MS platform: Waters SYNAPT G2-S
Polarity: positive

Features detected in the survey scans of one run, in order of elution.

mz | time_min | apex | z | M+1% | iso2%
883.691 | 13.46 | 4.0e2 | - | - | -
421.370 | 13.46 | 4.0e2 | - | - | -
959.705 | 13.46 | 3.4e2 | - | - | -
771.620 | 13.46 | 3.2e2 | - | - | -
951.721 | 13.46 | 3.1e2 | - | - | -
839.614 | 13.46 | 3.0e2 | - | - | -
799.569 | 13.46 | 2.8e2 | - | - | -
881.675 | 13.46 | 2.7e2 | - | - | -
589.497 | 13.46 | 4.2e2 | - | - | -
703.548 | 13.46 | 4.1e2 | - | - | -
685.558 | 13.46 | 3.7e2 | - | - | -
823.641 | 13.46 | 3.7e2 | - | - | -
945.702 | 13.46 | 3.6e2 | - | - | -
899.684 | 13.46 | 2.7e2 | - | - | -
971.737 | 13.46 | 2.6e2 | - | - | -
391.360 | 13.46 | 2.5e2 | - | - | -
204.110 | 13.47 | 5.4e2 | - | - | -
927.690 | 13.47 | 4.9e2 | - | - | -
277.239 | 13.47 | 3.8e2 | - | - | -
688.527 | 13.47 | 3.2e2 | - | - | -
424.383 | 13.47 | 3.0e2 | - | - | -
815.609 | 13.47 | 2.7e2 | - | - | -
829.572 | 13.47 | 2.3e2 | - | - | -
600.479 | 13.47 | 4.6e2 | - | - | -
623.304 | 13.47 | 4.2e2 | - | - | -
612.361 | 13.47 | 4.1e2 | - | - | -
761.587 | 13.47 | 3.7e2 | - | - | -
491.390 | 13.47 | 3.6e2 | - | - | -
399.269 | 13.47 | 3.1e2 | - | - | -
971.675 | 13.47 | 2.5e2 | - | - | -
787.597 | 13.47 | 5.1e2 | 1 | 70 | -
827.606 | 13.47 | 4.1e2 | - | - | -
970.721 | 13.47 | 3.4e2 | - | - | -
977.739 | 13.47 | 3.1e2 | - | - | -
859.571 | 13.47 | 2.9e2 | - | - | -
1158.783 | 13.47 | 2.2e2 | - | - | -
731.578 | 13.47 | 2.2e2 | - | - | -
280.117 | 13.48 | 4.5e2 | - | - | -
171.173 | 13.48 | 3.8e2 | - | - | -
945.782 | 13.48 | 3.4e2 | - | - | -
601.532 | 13.48 | 3.3e2 | - | - | -
935.717 | 13.48 | 3.1e2 | - | - | -
793.685 | 13.48 | 3.0e2 | - | - | -
871.623 | 13.48 | 3.0e2 | - | - | -
187.168 | 13.48 | 2.8e2 | - | - | -
512.429 | 13.48 | 5.1e2 | - | - | -
942.715 | 13.48 | 4.9e2 | - | - | -
441.342 | 13.48 | 3.9e2 | - | - | -
953.723 | 13.48 | 3.6e2 | - | - | -
809.662 | 13.48 | 3.3e2 | - | - | -
769.598 | 13.48 | 2.7e2 | - | - | -
469.407 | 13.48 | 2.6e2 | - | - | -
940.698 | 13.48 | 2.6e2 | - | - | -
924.698 | 13.48 | 2.4e2 | - | - | -
812.624 | 13.48 | 2.3e2 | - | - | -
663.475 | 13.49 | 4.9e2 | - | - | -
772.616 | 13.49 | 4.1e2 | - | - | -
926.711 | 13.49 | 3.1e2 | - | - | -
343.318 | 13.49 | 2.9e2 | - | - | -
282.303 | 13.49 | 2.7e2 | - | - | -
845.613 | 13.49 | 2.4e2 | - | - | -
775.582 | 13.49 | 2.3e2 | - | - | -
622.802 | 13.49 | 4.1e2 | - | - | -
703.543 | 13.49 | 4.1e2 | - | - | -
926.691 | 13.49 | 3.7e2 | - | - | -
743.949 | 13.49 | 3.6e2 | - | - | -
967.694 | 13.49 | 3.5e2 | - | - | -
368.445 | 13.49 | 3.5e2 | - | - | -
799.560 | 13.49 | 3.1e2 | - | - | -
449.397 | 13.49 | 2.8e2 | - | - | -
640.599 | 13.49 | 2.5e2 | - | - | -
747.548 | 13.49 | 2.5e2 | - | - | -
925.673 | 13.49 | 4.2e2 | - | - | -
329.269 | 13.49 | 4.1e2 | - | - | -
133.110 | 13.49 | 3.4e2 | - | - | -
899.696 | 13.49 | 2.7e2 | - | - | -
985.738 | 13.49 | 2.6e2 | - | - | -
904.748 | 13.49 | 2.5e2 | - | - | -
883.688 | 13.50 | 4.1e2 | - | - | -
797.633 | 13.50 | 3.8e2 | - | - | -
579.545 | 13.50 | 3.5e2 | - | - | -
819.641 | 13.50 | 3.0e2 | - | - | -
946.791 | 13.50 | 2.6e2 | - | - | -
612.366 | 13.51 | 4.8e2 | - | - | -
510.451 | 13.51 | 4.0e2 | - | - | -
1004.324 | 13.51 | 3.1e2 | - | - | -
540.461 | 13.51 | 3.0e2 | - | - | -
354.306 | 13.51 | 2.4e2 | - | - | -
939.654 | 13.51 | 2.3e2 | - | - | -
791.559 | 13.51 | 4.5e2 | - | - | -
941.682 | 13.51 | 4.4e2 | - | - | -
944.700 | 13.51 | 3.0e2 | - | - | -
230.114 | 13.51 | 2.8e2 | - | - | -
961.738 | 13.51 | 2.7e2 | - | - | -
716.558 | 13.51 | 2.7e2 | - | - | -
955.701 | 13.51 | 3.8e2 | - | - | -
817.572 | 13.51 | 3.4e2 | - | - | -
186.100 | 13.51 | 3.2e2 | - | - | -
403.340 | 13.51 | 2.8e2 | - | - | -
497.359 | 13.51 | 2.5e2 | - | - | -
144.089 | 13.51 | 2.3e2 | - | - | -
867.637 | 13.51 | 2.2e2 | - | - | -
768.667 | 13.52 | 3.9e2 | - | - | -
881.682 | 13.52 | 3.3e2 | - | - | -
957.719 | 13.52 | 3.1e2 | - | - | -
790.576 | 13.52 | 3.0e2 | - | - | -
731.429 | 13.52 | 2.9e2 | 2 | 119 | -
944.722 | 13.52 | 2.6e2 | - | - | -
621.609 | 13.52 | 2.5e2 | - | - | -
841.616 | 13.52 | 2.5e2 | - | - | -
429.339 | 13.52 | 2.4e2 | - | - | -
972.739 | 13.52 | 2.2e2 | - | - | -
523.614 | 13.52 | 5.1e2 | - | - | -
468.409 | 13.52 | 4.0e2 | - | - | -
764.639 | 13.52 | 2.9e2 | - | - | -
761.600 | 13.52 | 2.8e2 | - | - | -
799.605 | 13.52 | 2.8e2 | - | - | -
800.572 | 13.52 | 2.5e2 | - | - | -
929.750 | 13.53 | 4.4e2 | - | - | -
930.745 | 13.53 | 4.3e2 | - | - | -
632.638 | 13.53 | 3.9e2 | - | - | -
284.317 | 13.53 | 3.7e2 | - | - | -
885.696 | 13.53 | 3.5e2 | - | - | -
965.703 | 13.53 | 3.4e2 | - | - | -
482.424 | 13.53 | 2.7e2 | - | - | -
647.496 | 13.53 | 2.6e2 | - | - | -
925.706 | 13.53 | 5.4e2 | - | - | -
599.515 | 13.53 | 3.6e2 | - | - | -
955.754 | 13.53 | 3.5e2 | - | - | -
772.606 | 13.53 | 3.4e2 | - | - | -
787.611 | 13.53 | 3.4e2 | - | - | -
519.417 | 13.53 | 3.4e2 | - | - | -
557.456 | 13.53 | 3.2e2 | - | - | -
959.750 | 13.53 | 3.1e2 | - | - | -
914.744 | 13.53 | 3.1e2 | - | - | -
814.599 | 13.53 | 2.4e2 | - | - | -
619.633 | 13.53 | 5.5e2 | - | - | -
951.712 | 13.53 | 3.9e2 | - | - | -
513.387 | 13.53 | 3.8e2 | - | - | -
329.337 | 13.53 | 3.6e2 | - | - | -
601.527 | 13.53 | 2.9e2 | - | - | -
377.347 | 13.53 | 2.9e2 | - | - | -
955.737 | 13.54 | 4.7e2 | - | - | -
598.502 | 13.54 | 4.2e2 | - | - | -
813.613 | 13.54 | 4.1e2 | - | - | -
329.270 | 13.54 | 4.1e2 | - | - | -
945.784 | 13.54 | 3.8e2 | - | - | -
688.523 | 13.54 | 3.1e2 | - | - | -
424.382 | 13.54 | 3.0e2 | - | - | -
971.674 | 13.54 | 2.8e2 | - | - | -
367.358 | 13.54 | 4.4e2 | - | - | -
399.345 | 13.54 | 4.2e2 | - | - | -
822.647 | 13.54 | 4.2e2 | - | - | -
784.656 | 13.54 | 4.1e2 | - | - | -
768.660 | 13.54 | 3.4e2 | - | - | -
955.671 | 13.54 | 3.2e2 | - | - | -
808.655 | 13.54 | 3.2e2 | - | - | -
372.367 | 13.54 | 3.1e2 | - | - | -
923.672 | 13.55 | 4.2e2 | - | - | -
802.598 | 13.55 | 3.3e2 | - | - | -
571.472 | 13.55 | 2.6e2 | - | - | -
771.618 | 13.55 | 5.2e2 | - | - | -
632.581 | 13.55 | 3.9e2 | - | - | -
926.701 | 13.55 | 3.7e2 | - | - | -
966.713 | 13.55 | 3.4e2 | - | - | -
827.600 | 13.55 | 3.1e2 | - | - | -
1145.785 | 13.55 | 2.8e2 | - | - | -
834.612 | 13.55 | 2.5e2 | - | - | -
970.737 | 13.55 | 2.4e2 | - | - | -
605.486 | 13.56 | 3.8e2 | - | - | -
187.167 | 13.56 | 3.3e2 | - | - | -
907.692 | 13.56 | 2.6e2 | - | - | -
627.543 | 13.56 | 2.3e2 | - | - | -
468.398 | 13.57 | 3.9e2 | - | - | -
612.360 | 13.57 | 3.8e2 | - | - | -
946.779 | 13.57 | 3.2e2 | - | - | -
931.735 | 13.57 | 3.1e2 | - | - | -
953.745 | 13.57 | 2.8e2 | - | - | -
783.576 | 13.57 | 2.5e2 | - | - | -
747.578 | 13.57 | 2.5e2 | - | - | -
629.555 | 13.57 | 2.3e2 | - | - | -
618.632 | 13.57 | 5.3e2 | - | - | -
744.444 | 13.57 | 5.0e2 | - | - | -
943.693 | 13.57 | 4.4e2 | - | - | -
798.629 | 13.57 | 4.0e2 | - | - | -
939.677 | 13.57 | 4.0e2 | - | - | -
686.544 | 13.57 | 3.3e2 | - | - | -
731.940 | 13.57 | 3.0e2 | - | - | -
973.680 | 13.57 | 2.8e2 | - | - | -
943.725 | 13.57 | 2.8e2 | - | - | -
960.715 | 13.57 | 2.5e2 | - | - | -
607.565 | 13.57 | 2.2e2 | - | - | -
790.568 | 13.58 | 4.9e2 | - | - | -
843.596 | 13.58 | 4.1e2 | - | - | -
279.255 | 13.58 | 4.0e2 | - | - | -
133.109 | 13.58 | 3.2e2 | - | - | -
685.563 | 13.58 | 3.0e2 | - | - | -
884.703 | 13.58 | 2.9e2 | - | - | -
781.676 | 13.58 | 2.6e2 | - | - | -
554.475 | 13.58 | 2.3e2 | - | - | -
